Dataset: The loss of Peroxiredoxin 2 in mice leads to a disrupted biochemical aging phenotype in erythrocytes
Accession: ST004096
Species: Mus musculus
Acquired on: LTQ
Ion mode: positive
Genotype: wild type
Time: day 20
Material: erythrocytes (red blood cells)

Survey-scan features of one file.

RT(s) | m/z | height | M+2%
291 | 773.2 | 6.8e4 | -
291 | 562.3 | 6.4e4 | -
291 | 659.8 | 3.5e5 | -
291 | 653.2 | 3.5e5 | -
291 | 646.4 | 2.8e5 | -
291 | 770.4 | 2.6e5 | -
291 | 652.3 | 2.3e5 | -
291 | 779.1 | 2.3e5 | -
291 | 796.8 | 2.0e5 | -
291 | 787.9 | 1.8e5 | -
291 | 788.8 | 1.8e5 | 24
291 | 568.2 | 1.4e5 | -
291 | 761.3 | 1.4e5 | -
291 | 649.3 | 1.1e5 | -
291 | 781.2 | 9.6e4 | -
291 | 569.3 | 9.1e4 | -
291 | 657.2 | 8.8e4 | -
291 | 644.0 | 8.5e4 | -
291 | 561.7 | 8.2e4 | -
291 | 784.4 | 7.6e4 | -
291 | 661.9 | 7.5e4 | -
291 | 626.3 | 7.2e4 | -
291 | 775.6 | 7.1e4 | -
291 | 668.7 | 6.6e4 | -
291 | 555.5 | 6.5e4 | -
291 | 667.0 | 3.3e5 | -
291 | 675.0 | 2.5e5 | -
291 | 674.2 | 2.1e5 | -
291 | 676.0 | 2.0e5 | -
291 | 580.5 | 1.6e5 | -
291 | 574.3 | 1.6e5 | -
291 | 575.1 | 1.5e5 | -
291 | 581.3 | 1.4e5 | -
291 | 664.4 | 1.3e5 | -
291 | 798.7 | 1.2e5 | 23
291 | 582.1 | 1.2e5 | -
291 | 806.5 | 1.1e5 | -
291 | 814.3 | 9.7e4 | -
291 | 671.6 | 9.7e4 | -
291 | 594.1 | 8.1e4 | -
